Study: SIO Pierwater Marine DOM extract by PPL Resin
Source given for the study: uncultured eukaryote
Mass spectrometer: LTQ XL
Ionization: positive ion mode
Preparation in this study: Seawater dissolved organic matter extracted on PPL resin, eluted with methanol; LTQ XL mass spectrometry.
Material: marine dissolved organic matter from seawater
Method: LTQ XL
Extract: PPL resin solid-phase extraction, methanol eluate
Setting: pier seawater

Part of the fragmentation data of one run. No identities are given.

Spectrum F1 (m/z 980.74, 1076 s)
(948.580, 100)
(962.642, 55)
(949.553, 29)
(852.557, 26)
(963.534, 25)
(936.645, 22)
(906.667, 14)
(947.829, 13)
(937.514, 13)
(921.592, 12)
(944.547, 12)
(920.550, 11)
(904.525, 10)
(853.508, 10)
(907.462, 9)
(962.037, 8)
(930.597, 8)
(849.410, 7)
(918.581, 6)
(953.861, 6)
(893.842, 6)
(900.627, 6)
(834.888, 6)
(945.502, 5)
(934.858, 5)
(935.839, 5)
(964.814, 4)
(919.499, 4)

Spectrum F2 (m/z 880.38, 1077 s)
(847.598, 100)
(848.533, 82)
(862.605, 59)
(861.589, 41)
(836.516, 29)
(835.697, 28)
(805.701, 22)
(820.406, 19)
(843.582, 17)
(849.527, 16)
(806.637, 13)
(817.656, 12)
(863.593, 10)
(752.571, 10)
(792.725, 10)
(852.565, 8)
(844.746, 8)
(718.586, 8)
(841.560, 8)
(677.614, 7)
(780.389, 7)
(819.524, 7)
(821.557, 7)
(765.455, 7)
(717.496, 7)
(803.623, 7)
(719.636, 6)
(804.681, 6)

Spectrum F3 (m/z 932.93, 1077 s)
(900.532, 100)
(914.508, 82)
(901.486, 54)
(915.543, 52)
(888.470, 37)
(889.584, 24)
(804.565, 21)
(896.761, 16)
(873.453, 16)
(858.599, 14)
(872.543, 13)
(859.527, 13)
(897.576, 12)
(870.578, 12)
(871.637, 11)
(845.552, 9)
(902.657, 9)
(787.548, 9)
(882.551, 8)
(805.634, 7)
(868.409, 7)
(903.696, 7)
(800.451, 7)
(875.757, 7)
(844.528, 6)
(916.474, 6)
(788.963, 6)
(829.496, 6)

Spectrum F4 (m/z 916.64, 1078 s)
(884.503, 100)
(898.494, 70)
(872.565, 34)
(899.514, 26)
(788.522, 23)
(885.524, 22)
(880.541, 13)
(856.689, 12)
(854.645, 11)
(886.656, 11)
(843.529, 10)
(866.557, 10)
(842.546, 10)
(871.947, 9)
(883.755, 9)
(770.331, 9)
(888.526, 7)
(873.567, 7)
(785.484, 7)
(852.532, 7)
(855.796, 7)
(784.411, 6)
(798.694, 6)
(828.104, 6)
(858.714, 6)
(900.297, 6)
(887.680, 6)
(844.684, 5)

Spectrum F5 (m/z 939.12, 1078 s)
(906.498, 100)
(907.538, 81)
(920.531, 68)
(921.604, 66)
(810.499, 24)
(894.541, 23)
(895.657, 16)
(864.577, 16)
(865.539, 16)
(902.560, 15)
(879.569, 14)
(876.667, 13)
(811.579, 12)
(908.588, 12)
(903.467, 12)
(877.678, 11)
(878.525, 9)
(873.958, 9)
(900.552, 8)
(835.492, 7)
(778.472, 7)
(888.392, 7)
(822.724, 7)
(836.522, 7)
(909.580, 7)
(875.343, 7)
(863.523, 6)
(755.193, 6)

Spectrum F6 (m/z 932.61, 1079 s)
(900.579, 100)
(914.543, 59)
(888.450, 40)
(899.831, 21)
(804.650, 19)
(901.605, 19)
(915.581, 17)
(872.513, 17)
(858.515, 13)
(913.784, 13)
(896.650, 13)
(856.642, 11)
(873.531, 10)
(889.639, 9)
(844.508, 9)
(859.401, 9)
(868.384, 8)
(902.750, 7)
(871.589, 7)
(842.827, 7)
(852.555, 6)
(805.641, 6)
(882.431, 6)
(897.786, 6)
(786.539, 5)
(870.711, 5)
(815.563, 5)
(843.746, 5)

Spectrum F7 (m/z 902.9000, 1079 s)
(870.501, 100)
(871.515, 77)
(884.490, 73)
(885.502, 44)
(858.465, 22)
(859.587, 20)
(843.567, 19)
(828.520, 15)
(866.472, 15)
(840.527, 14)
(842.415, 13)
(829.580, 12)
(774.589, 12)
(775.526, 10)
(867.574, 10)
(841.492, 9)
(872.573, 8)
(826.611, 7)
(852.489, 7)
(873.480, 7)
(741.543, 7)
(817.632, 7)
(800.387, 6)
(815.542, 6)
(757.577, 6)
(812.757, 5)
(865.507, 5)
(770.486, 4)

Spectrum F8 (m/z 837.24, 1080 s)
(805.497, 100)
(819.484, 88)
(804.450, 87)
(818.516, 67)
(777.531, 33)
(793.619, 30)
(792.643, 24)
(800.672, 24)
(776.539, 22)
(763.514, 21)
(801.677, 17)
(762.662, 16)
(709.503, 15)
(775.537, 13)
(749.720, 12)
(690.314, 10)
(774.560, 10)
(761.478, 9)
(647.455, 9)
(665.405, 9)
(806.484, 9)
(807.607, 9)
(760.448, 9)
(748.563, 8)
(706.554, 7)
(677.659, 7)
(693.563, 7)
(809.538, 7)

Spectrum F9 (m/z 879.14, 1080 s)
(846.482, 100)
(847.519, 100)
(860.542, 79)
(861.496, 66)
(834.611, 29)
(835.599, 25)
(819.577, 18)
(751.511, 18)
(842.504, 16)
(805.517, 16)
(817.492, 15)
(750.431, 14)
(843.498, 14)
(818.502, 12)
(804.521, 10)
(816.540, 9)
(733.492, 9)
(791.535, 8)
(829.427, 8)
(803.520, 8)
(760.664, 8)
(814.598, 8)
(815.593, 7)
(707.530, 7)
(833.757, 7)
(828.606, 6)
(777.592, 6)
(789.568, 6)

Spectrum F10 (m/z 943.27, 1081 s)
(911.576, 100)
(910.542, 93)
(924.518, 83)
(925.488, 67)
(899.678, 33)
(906.575, 28)
(898.625, 26)
(883.514, 26)
(814.544, 22)
(880.520, 18)
(868.615, 17)
(869.573, 17)
(881.633, 17)
(815.631, 17)
(907.658, 17)
(882.536, 16)
(913.888, 15)
(909.935, 13)
(892.433, 13)
(879.487, 12)
(811.535, 11)
(799.420, 10)
(878.454, 10)
(897.702, 9)
(915.539, 9)
(796.480, 9)
(725.237, 7)
(912.610, 7)

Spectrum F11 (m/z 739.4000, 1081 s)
(707.406, 100)
(721.441, 67)
(706.614, 42)
(695.443, 28)
(679.468, 27)
(720.458, 22)
(665.557, 19)
(703.580, 16)
(677.405, 13)
(611.435, 12)
(651.336, 9)
(708.413, 8)
(694.625, 8)
(664.626, 7)
(689.397, 6)
(678.478, 6)
(663.539, 6)
(577.550, 6)
(709.476, 5)
(593.449, 5)
(635.480, 5)
(621.423, 5)
(637.398, 5)
(702.686, 5)
(647.394, 5)
(649.474, 4)
(675.459, 4)
(596.404, 4)

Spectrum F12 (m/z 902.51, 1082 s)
(870.547, 100)
(884.560, 67)
(869.680, 37)
(858.511, 31)
(842.539, 26)
(828.537, 25)
(774.595, 18)
(840.561, 17)
(871.509, 16)
(866.609, 15)
(885.510, 15)
(874.637, 14)
(857.779, 14)
(883.799, 12)
(872.583, 11)
(843.422, 9)
(802.606, 9)
(841.626, 9)
(826.455, 8)
(829.541, 8)
(859.518, 8)
(732.239, 7)
(812.541, 7)
(744.389, 7)
(864.342, 7)
(852.480, 6)
(822.391, 6)
(645.995, 6)

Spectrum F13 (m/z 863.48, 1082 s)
(831.442, 100)
(845.389, 61)
(789.394, 26)
(819.581, 22)
(801.490, 21)
(803.390, 19)
(827.499, 17)
(735.580, 15)
(832.488, 10)
(813.354, 10)
(833.622, 9)
(787.449, 8)
(835.592, 8)
(775.551, 7)
(846.699, 7)
(647.483, 6)
(763.526, 6)
(719.625, 6)
(783.474, 6)
(761.494, 5)
(745.518, 5)
(777.428, 5)
(659.373, 5)
(747.455, 4)
(760.474, 4)
(731.486, 4)
(818.364, 4)
(597.558, 4)

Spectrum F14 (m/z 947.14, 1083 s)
(914.516, 100)
(915.507, 82)
(928.555, 66)
(929.507, 65)
(903.606, 34)
(902.489, 32)
(873.525, 22)
(819.558, 18)
(887.604, 17)
(896.547, 16)
(910.444, 16)
(818.700, 14)
(886.388, 13)
(911.511, 12)
(882.447, 11)
(885.501, 10)
(872.583, 10)
(870.683, 9)
(916.634, 9)
(871.462, 9)
(917.587, 9)
(884.520, 8)
(757.453, 8)
(785.723, 8)
(844.525, 8)
(908.545, 7)
(815.491, 7)
(843.529, 7)

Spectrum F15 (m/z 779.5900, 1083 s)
(747.388, 100)
(761.381, 62)
(735.389, 27)
(719.502, 22)
(705.462, 16)
(743.469, 13)
(717.449, 13)
(651.540, 10)
(691.569, 8)
(751.500, 8)
(749.521, 8)
(633.376, 8)
(748.507, 7)
(762.461, 7)
(677.449, 6)
(718.690, 6)
(715.445, 6)
(703.467, 5)
(647.471, 5)
(673.526, 4)
(635.478, 4)
(551.317, 4)
(661.448, 4)

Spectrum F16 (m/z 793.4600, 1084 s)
(761.460, 100)
(775.551, 52)
(774.822, 32)
(749.433, 31)
(733.393, 23)
(665.524, 18)
(760.711, 15)
(719.509, 14)
(731.591, 12)
(763.488, 10)
(717.441, 9)
(661.476, 9)
(705.367, 8)
(765.616, 8)
(756.934, 8)
(730.958, 7)
(762.411, 6)
(757.635, 6)
(748.502, 6)
(750.501, 5)
(711.299, 5)
(776.606, 5)
(679.531, 5)
(729.481, 5)
(673.376, 5)
(621.474, 4)
(691.485, 4)
(743.679, 4)

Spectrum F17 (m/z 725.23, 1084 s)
(693.394, 100)
(692.400, 76)
(707.423, 73)
(706.408, 51)
(681.454, 29)
(665.418, 20)
(680.489, 16)
(597.442, 15)
(689.422, 14)
(651.444, 13)
(663.434, 11)
(688.482, 10)
(664.448, 9)
(649.449, 8)
(674.488, 8)
(675.483, 7)
(695.477, 7)
(661.363, 7)
(621.408, 6)
(637.429, 6)
(648.479, 6)
(650.447, 6)
(596.547, 6)
(708.412, 6)
(662.373, 5)
(660.476, 5)
(679.377, 5)
(687.553, 5)

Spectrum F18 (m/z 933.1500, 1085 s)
(900.497, 100)
(901.529, 64)
(914.492, 64)
(915.519, 49)
(888.646, 29)
(889.603, 20)
(804.607, 19)
(873.567, 16)
(859.468, 14)
(896.491, 13)
(805.649, 13)
(871.489, 11)
(872.519, 11)
(868.498, 10)
(903.526, 10)
(870.553, 10)
(882.593, 9)
(887.858, 8)
(897.499, 7)
(829.524, 6)
(844.597, 6)
(773.511, 6)
(843.471, 6)
(895.648, 6)
(787.436, 6)
(858.465, 5)
(856.595, 5)
(902.649, 5)

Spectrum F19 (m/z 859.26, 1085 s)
(827.486, 100)
(826.509, 92)
(841.497, 75)
(840.523, 41)
(815.544, 29)
(814.528, 21)
(799.471, 19)
(797.480, 18)
(823.527, 18)
(785.552, 17)
(731.591, 13)
(798.512, 13)
(831.625, 11)
(784.550, 10)
(771.468, 9)
(822.843, 9)
(783.608, 8)
(796.525, 8)
(730.788, 7)
(699.450, 7)
(809.400, 7)
(808.420, 7)
(727.441, 7)
(800.579, 6)
(741.712, 6)
(828.456, 6)
(770.499, 6)
(829.597, 6)

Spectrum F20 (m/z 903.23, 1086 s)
(870.530, 100)
(871.526, 94)
(884.520, 62)
(885.528, 51)
(859.560, 31)
(858.534, 26)
(867.588, 23)
(843.492, 19)
(774.501, 16)
(775.500, 16)
(842.442, 16)
(840.552, 13)
(866.614, 12)
(873.572, 11)
(801.625, 10)
(829.537, 10)
(841.460, 9)
(828.549, 9)
(757.493, 9)
(838.726, 8)
(827.605, 7)
(852.503, 7)
(857.666, 7)
(815.602, 6)
(759.419, 6)
(799.560, 6)
(787.625, 6)
(826.527, 6)

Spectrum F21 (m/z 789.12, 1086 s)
(757.483, 100)
(756.432, 89)
(770.503, 65)
(771.454, 56)
(745.500, 38)
(744.490, 20)
(661.505, 17)
(729.477, 16)
(753.542, 15)
(752.617, 14)
(715.468, 13)
(727.520, 13)
(728.486, 12)
(714.513, 10)
(713.486, 9)
(660.428, 8)
(685.464, 8)
(724.444, 8)
(739.458, 7)
(726.481, 7)
(701.520, 7)
(712.473, 7)
(738.522, 7)
(759.491, 6)
(642.466, 6)
(700.549, 6)
(743.521, 5)
(687.442, 5)

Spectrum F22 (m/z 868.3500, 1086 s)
(835.536, 100)
(836.508, 92)
(850.524, 67)
(849.633, 67)
(823.583, 33)
(824.625, 25)
(793.630, 24)
(807.573, 20)
(808.526, 19)
(794.634, 18)
(832.404, 17)
(806.514, 17)
(837.883, 15)
(735.531, 12)
(740.487, 11)
(780.473, 11)
(779.611, 11)
(721.542, 10)
(831.118, 10)
(621.494, 9)
(809.565, 9)
(781.410, 8)
(838.731, 8)
(851.564, 8)
(778.404, 8)
(818.508, 8)
(696.875, 7)
(751.499, 7)

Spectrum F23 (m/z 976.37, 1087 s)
(943.577, 100)
(944.541, 51)
(957.591, 48)
(958.595, 30)
(931.626, 26)
(847.599, 23)
(915.576, 14)
(932.588, 13)
(939.603, 12)
(848.554, 11)
(945.614, 10)
(913.618, 10)
(901.593, 9)
(940.654, 9)
(911.516, 9)
(916.529, 9)
(914.522, 9)
(815.489, 8)
(857.506, 7)
(902.617, 7)
(843.438, 7)
(899.770, 6)
(829.466, 6)
(946.734, 6)
(887.504, 5)
(895.771, 5)
(831.618, 5)
(925.592, 4)

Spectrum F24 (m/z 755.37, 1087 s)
(723.446, 100)
(737.445, 63)
(722.565, 54)
(736.630, 35)
(711.464, 25)
(695.394, 19)
(681.489, 19)
(719.504, 18)
(627.412, 13)
(667.548, 9)
(710.782, 9)
(724.415, 9)
(725.545, 8)
(665.465, 8)
(693.554, 8)
(718.455, 8)
(694.576, 8)
(651.366, 8)
(565.400, 8)
(738.554, 7)
(679.351, 7)
(680.613, 7)
(623.499, 6)
(704.647, 6)
(709.425, 5)
(727.540, 5)
(692.619, 5)
(609.427, 5)

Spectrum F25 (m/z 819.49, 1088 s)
(787.450, 100)
(801.551, 80)
(775.595, 31)
(745.604, 28)
(757.461, 26)
(759.497, 25)
(691.506, 21)
(788.507, 15)
(802.476, 15)
(786.716, 14)
(731.367, 14)
(789.561, 13)
(800.919, 10)
(803.556, 9)
(774.878, 9)
(755.396, 8)
(783.834, 8)
(760.501, 7)
(645.346, 7)
(737.334, 6)
(781.504, 6)
(673.546, 6)
(791.606, 6)
(569.062, 6)
(717.521, 6)
(605.424, 6)
(743.750, 6)
(741.537, 6)

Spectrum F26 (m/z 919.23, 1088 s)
(887.564, 100)
(886.518, 98)
(901.528, 70)
(900.495, 70)
(875.508, 29)
(791.611, 24)
(883.565, 24)
(874.549, 23)
(790.446, 19)
(859.438, 16)
(882.756, 14)
(845.601, 13)
(857.503, 12)
(869.543, 10)
(858.479, 10)
(843.532, 10)
(881.686, 9)
(856.484, 9)
(844.518, 7)
(888.706, 7)
(842.696, 6)
(880.778, 6)
(889.621, 6)
(854.564, 6)
(821.629, 5)
(772.483, 5)
(902.611, 5)
(773.449, 5)

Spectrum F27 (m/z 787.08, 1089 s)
(754.455, 100)
(755.378, 92)
(768.462, 63)
(769.440, 61)
(743.429, 35)
(742.534, 33)
(727.456, 32)
(726.440, 22)
(712.511, 19)
(751.498, 17)
(750.386, 15)
(713.549, 14)
(725.419, 14)
(724.469, 13)
(710.595, 12)
(770.769, 11)
(759.553, 10)
(722.529, 9)
(757.526, 9)
(659.505, 8)
(624.476, 8)
(711.525, 8)
(699.524, 7)
(642.637, 7)
(736.523, 7)
(658.426, 7)
(565.317, 6)
(737.411, 6)

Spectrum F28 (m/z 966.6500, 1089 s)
(934.622, 100)
(948.639, 52)
(933.653, 43)
(947.795, 29)
(818.297, 26)
(922.684, 26)
(949.710, 23)
(935.533, 23)
(838.564, 22)
(930.591, 21)
(921.867, 20)
(688.276, 18)
(692.296, 16)
(906.681, 14)
(822.394, 12)
(907.538, 11)
(562.284, 11)
(916.399, 11)
(878.513, 11)
(817.505, 9)
(904.531, 9)
(892.567, 9)
(687.212, 8)
(558.257, 8)
(893.552, 7)
(561.235, 7)
(821.517, 7)
(905.508, 7)

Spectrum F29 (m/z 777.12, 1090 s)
(745.414, 100)
(744.424, 90)
(759.439, 66)
(758.515, 61)
(733.469, 32)
(717.503, 20)
(732.497, 18)
(649.394, 16)
(703.424, 14)
(741.580, 13)
(715.556, 13)
(740.620, 13)
(648.500, 10)
(716.399, 9)
(726.545, 8)
(701.685, 7)
(689.493, 7)
(760.451, 7)
(702.492, 6)
(747.595, 6)
(714.542, 6)
(687.397, 6)
(739.540, 6)
(713.534, 6)
(731.544, 5)
(746.475, 5)
(645.478, 5)
(675.422, 5)

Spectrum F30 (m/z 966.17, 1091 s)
(933.538, 100)
(947.524, 62)
(817.342, 50)
(687.241, 40)
(934.541, 38)
(691.334, 31)
(948.499, 30)
(837.522, 29)
(921.531, 27)
(929.484, 23)
(557.224, 22)
(561.282, 19)
(821.271, 19)
(905.573, 16)
(922.515, 13)
(818.397, 12)
(688.302, 12)
(903.505, 10)
(891.545, 10)
(930.523, 10)
(819.591, 10)
(543.317, 9)
(906.575, 8)
(927.650, 7)
(431.328, 7)
(692.355, 7)
(935.679, 6)
(838.628, 6)

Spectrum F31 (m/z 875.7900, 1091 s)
(843.483, 100)
(857.469, 64)
(844.532, 28)
(831.458, 22)
(747.430, 21)
(815.495, 18)
(858.556, 17)
(839.476, 15)
(813.440, 13)
(832.532, 11)
(801.461, 10)
(757.517, 8)
(816.582, 8)
(845.528, 7)
(799.402, 7)
(847.533, 6)
(814.508, 6)
(840.612, 6)
(787.450, 5)
(825.544, 5)
(715.619, 5)
(830.770, 5)
(729.517, 5)
(829.467, 5)
(701.517, 5)
(731.517, 4)
(719.441, 4)
(837.546, 4)

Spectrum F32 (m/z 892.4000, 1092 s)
(860.492, 100)
(859.521, 80)
(873.710, 58)
(874.550, 44)
(848.599, 28)
(817.457, 19)
(818.436, 18)
(856.511, 15)
(831.631, 15)
(847.563, 15)
(832.537, 14)
(861.678, 13)
(855.661, 12)
(764.556, 11)
(830.622, 10)
(833.482, 9)
(760.422, 8)
(788.110, 8)
(748.560, 7)
(802.443, 7)
(745.708, 7)
(789.397, 6)
(841.383, 6)
(803.689, 6)
(862.636, 6)
(842.417, 6)
(854.878, 6)
(729.718, 5)

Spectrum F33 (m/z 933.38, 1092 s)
(901.535, 100)
(900.557, 95)
(915.555, 62)
(914.503, 52)
(888.603, 30)
(889.545, 26)
(897.610, 25)
(805.672, 20)
(859.516, 16)
(873.496, 14)
(872.762, 13)
(896.579, 12)
(903.556, 12)
(804.635, 12)
(870.629, 12)
(871.533, 11)
(916.629, 11)
(902.475, 10)
(858.534, 10)
(882.539, 9)
(868.671, 9)
(803.407, 7)
(801.591, 7)
(787.425, 7)
(860.597, 6)
(905.605, 6)
(843.591, 6)
(883.540, 5)

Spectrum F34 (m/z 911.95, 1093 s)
(879.484, 100)
(893.499, 63)
(880.473, 33)
(867.519, 26)
(783.481, 22)
(894.525, 17)
(875.523, 16)
(851.549, 14)
(837.577, 13)
(849.614, 9)
(868.522, 7)
(881.530, 7)
(852.615, 7)
(809.481, 7)
(861.609, 7)
(883.618, 5)
(721.102, 5)
(779.576, 5)
(847.599, 5)
(784.568, 5)
(882.762, 4)
(838.512, 4)
(824.524, 4)
(873.475, 4)

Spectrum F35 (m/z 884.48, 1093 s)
(852.517, 100)
(866.378, 90)
(840.504, 34)
(851.717, 30)
(824.544, 29)
(867.412, 26)
(810.506, 23)
(853.595, 18)
(822.413, 17)
(848.383, 16)
(795.905, 10)
(854.654, 10)
(672.074, 10)
(839.864, 9)
(808.602, 9)
(823.544, 9)
(683.627, 9)
(834.523, 9)
(752.542, 8)
(623.464, 8)
(766.613, 8)
(780.576, 7)
(856.542, 7)
(838.619, 7)
(811.670, 7)
(825.609, 7)
(809.593, 7)
(756.861, 6)

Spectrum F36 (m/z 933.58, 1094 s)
(901.443, 100)
(915.496, 49)
(889.648, 27)
(933.568, 25)
(873.581, 22)
(805.452, 21)
(897.410, 20)
(859.436, 18)
(871.468, 12)
(914.854, 9)
(902.537, 8)
(916.489, 8)
(872.684, 7)
(888.928, 7)
(845.644, 7)
(883.370, 6)
(843.639, 6)
(875.717, 6)
(905.634, 6)
(853.511, 6)
(829.548, 5)
(887.558, 5)
(857.315, 5)
(868.976, 5)
(757.522, 5)
(743.543, 5)
(787.598, 5)
(903.906, 5)

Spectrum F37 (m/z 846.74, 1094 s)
(814.449, 100)
(828.467, 70)
(815.508, 58)
(829.443, 34)
(802.569, 30)
(810.650, 23)
(803.483, 22)
(772.619, 17)
(786.684, 17)
(718.440, 14)
(773.481, 13)
(787.595, 11)
(784.569, 10)
(816.752, 10)
(785.548, 9)
(770.529, 7)
(719.400, 6)
(771.517, 6)
(758.404, 6)
(756.464, 6)
(818.569, 6)
(817.523, 6)
(797.479, 5)
(782.477, 5)
(700.255, 5)
(671.574, 4)
(819.552, 4)
(547.271, 4)

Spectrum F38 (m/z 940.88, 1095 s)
(908.526, 100)
(922.620, 56)
(909.507, 50)
(923.515, 35)
(896.533, 24)
(897.557, 20)
(867.489, 16)
(904.447, 15)
(812.549, 15)
(879.609, 14)
(881.535, 13)
(813.577, 11)
(911.818, 10)
(880.540, 9)
(866.426, 9)
(905.573, 9)
(902.552, 8)
(878.705, 7)
(890.613, 7)
(864.603, 6)
(809.577, 5)
(891.643, 5)
(852.707, 5)
(907.800, 5)
(794.618, 5)
(838.610, 5)
(797.525, 4)
(721.546, 4)

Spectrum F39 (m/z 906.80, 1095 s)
(874.501, 100)
(888.499, 64)
(875.491, 56)
(862.609, 36)
(889.444, 33)
(832.597, 22)
(846.556, 21)
(778.410, 17)
(863.641, 15)
(847.522, 12)
(833.580, 11)
(779.537, 11)
(870.737, 10)
(876.521, 10)
(856.543, 9)
(878.563, 9)
(844.471, 8)
(871.661, 8)
(760.611, 7)
(845.441, 7)
(830.525, 6)
(831.354, 6)
(805.527, 6)
(763.531, 6)
(816.791, 6)
(814.469, 6)
(877.512, 5)
(842.774, 5)

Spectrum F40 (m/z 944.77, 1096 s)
(912.487, 100)
(926.546, 67)
(913.456, 45)
(927.580, 33)
(900.676, 23)
(816.523, 20)
(908.795, 15)
(871.502, 14)
(901.631, 14)
(884.647, 13)
(882.569, 12)
(900.059, 12)
(870.576, 12)
(817.559, 10)
(909.660, 8)
(885.547, 8)
(868.585, 7)
(827.839, 7)
(914.691, 7)
(883.531, 7)
(842.666, 7)
(854.959, 6)
(840.650, 6)
(812.026, 6)
(898.846, 6)
(894.580, 6)
(880.593, 5)
(783.502, 5)

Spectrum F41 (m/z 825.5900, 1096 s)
(793.411, 100)
(807.431, 73)
(781.458, 26)
(765.442, 22)
(751.547, 17)
(763.448, 16)
(808.487, 15)
(789.478, 14)
(711.569, 14)
(794.556, 13)
(749.479, 10)
(795.526, 9)
(737.572, 8)
(782.512, 8)
(797.146, 7)
(735.398, 6)
(681.440, 6)
(665.452, 6)
(761.377, 6)
(653.415, 5)
(775.404, 5)
(745.464, 5)
(766.518, 5)
(723.497, 5)
(719.515, 4)
(679.384, 4)
(667.426, 4)
(693.597, 4)

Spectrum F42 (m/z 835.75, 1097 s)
(803.466, 100)
(817.476, 65)
(687.264, 40)
(791.581, 28)
(775.544, 26)
(557.176, 25)
(561.218, 25)
(804.543, 21)
(761.495, 19)
(818.428, 16)
(799.429, 15)
(431.202, 14)
(707.536, 13)
(805.554, 11)
(773.432, 11)
(691.486, 11)
(690.845, 9)
(771.409, 8)
(427.260, 8)
(785.473, 8)
(759.356, 7)
(776.491, 7)
(705.457, 7)
(807.502, 7)
(747.521, 7)
(621.363, 7)
(689.479, 6)
(745.415, 5)

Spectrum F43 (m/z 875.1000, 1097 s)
(842.495, 100)
(843.473, 97)
(856.501, 68)
(857.536, 67)
(830.541, 28)
(831.580, 27)
(815.562, 26)
(801.557, 22)
(800.479, 17)
(838.682, 15)
(839.526, 15)
(814.414, 15)
(747.486, 14)
(813.407, 12)
(845.592, 11)
(730.476, 10)
(746.647, 10)
(812.457, 10)
(844.622, 10)
(825.513, 10)
(824.493, 9)
(773.486, 8)
(713.532, 7)
(798.534, 7)
(846.581, 7)
(829.631, 7)
(799.512, 7)
(787.582, 6)

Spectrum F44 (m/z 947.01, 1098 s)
(914.547, 100)
(915.624, 70)
(928.499, 60)
(929.549, 44)
(819.539, 23)
(903.556, 23)
(910.615, 18)
(902.771, 17)
(818.456, 13)
(896.539, 12)
(887.649, 11)
(911.560, 11)
(886.610, 10)
(882.834, 10)
(885.507, 8)
(917.618, 8)
(873.570, 8)
(870.782, 7)
(829.301, 6)
(872.569, 6)
(916.772, 6)
(919.581, 6)
(883.664, 6)
(884.498, 6)
(757.394, 6)
(865.541, 6)
(687.329, 5)
(815.539, 5)

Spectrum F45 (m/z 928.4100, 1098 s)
(895.490, 100)
(896.525, 58)
(910.561, 45)
(909.553, 43)
(883.460, 32)
(884.526, 21)
(891.748, 15)
(853.558, 13)
(867.674, 11)
(799.636, 11)
(868.592, 10)
(897.658, 10)
(854.607, 9)
(839.499, 7)
(911.691, 7)
(866.564, 6)
(825.554, 6)
(840.572, 6)
(800.684, 6)
(851.465, 6)
(826.469, 5)
(898.737, 5)
(865.538, 5)
(863.618, 5)
(892.575, 5)
(797.547, 5)
(877.603, 4)
(899.608, 4)

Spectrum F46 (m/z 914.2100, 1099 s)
(881.461, 100)
(895.500, 67)
(882.535, 54)
(896.563, 30)
(869.494, 23)
(877.572, 17)
(785.527, 17)
(870.560, 16)
(853.452, 12)
(839.503, 11)
(854.462, 9)
(851.518, 8)
(849.528, 8)
(825.453, 7)
(786.495, 7)
(883.503, 6)
(878.587, 6)
(852.625, 5)
(864.633, 5)
(863.539, 5)
(753.487, 5)
(810.535, 5)
(840.526, 5)
(794.590, 4)
(795.547, 4)

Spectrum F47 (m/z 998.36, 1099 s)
(965.561, 100)
(966.562, 55)
(979.542, 48)
(980.547, 38)
(953.635, 23)
(961.671, 20)
(869.631, 19)
(870.653, 13)
(954.619, 13)
(924.706, 11)
(938.583, 11)
(933.530, 10)
(937.545, 10)
(935.538, 10)
(962.673, 9)
(923.541, 9)
(947.585, 8)
(917.551, 7)
(909.543, 6)
(967.656, 5)
(910.506, 5)
(936.625, 5)
(851.525, 5)
(865.706, 4)
(879.616, 4)
(921.619, 4)

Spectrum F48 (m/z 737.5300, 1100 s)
(705.444, 100)
(719.371, 63)
(693.452, 28)
(706.420, 17)
(677.420, 17)
(720.447, 13)
(663.480, 11)
(701.466, 11)
(609.315, 11)
(704.670, 10)
(687.448, 10)
(675.514, 9)
(678.421, 9)
(661.429, 7)
(709.313, 6)
(694.446, 6)
(664.470, 6)
(635.517, 5)
(679.589, 5)
(561.172, 4)
(619.454, 4)
(591.444, 4)
(633.465, 4)

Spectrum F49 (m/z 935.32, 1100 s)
(903.547, 100)
(902.581, 88)
(917.570, 70)
(916.542, 65)
(891.637, 46)
(890.568, 27)
(807.516, 25)
(861.476, 22)
(899.482, 20)
(874.511, 18)
(806.566, 17)
(875.481, 15)
(860.463, 15)
(873.485, 15)
(898.567, 14)
(905.595, 11)
(858.638, 11)
(901.870, 11)
(803.509, 11)
(872.608, 11)
(847.616, 10)
(871.584, 10)
(904.564, 9)
(830.574, 9)
(889.812, 9)
(859.568, 9)
(788.713, 7)
(771.339, 7)

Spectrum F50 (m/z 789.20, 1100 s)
(757.443, 100)
(756.419, 93)
(771.469, 67)
(770.541, 60)
(745.610, 31)
(744.623, 28)
(729.436, 22)
(727.443, 20)
(661.396, 20)
(753.429, 13)
(752.559, 12)
(728.493, 12)
(715.394, 11)
(660.398, 10)
(738.487, 9)
(724.541, 9)
(714.591, 9)
(701.446, 8)
(713.440, 8)
(687.523, 7)
(643.517, 7)
(751.523, 7)
(739.444, 7)
(726.460, 6)
(712.529, 6)
(731.540, 5)
(700.523, 5)
(698.531, 5)

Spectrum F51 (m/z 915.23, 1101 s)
(882.515, 100)
(883.497, 87)
(896.555, 72)
(897.588, 58)
(871.660, 35)
(870.618, 24)
(855.508, 21)
(852.567, 19)
(854.544, 19)
(840.555, 16)
(841.598, 16)
(878.610, 14)
(879.628, 14)
(853.424, 13)
(839.634, 10)
(786.709, 9)
(884.674, 9)
(885.837, 9)
(850.591, 8)
(865.509, 8)
(787.576, 8)
(827.545, 8)
(783.421, 8)
(898.452, 8)
(864.494, 7)
(826.551, 7)
(835.626, 7)
(755.613, 6)
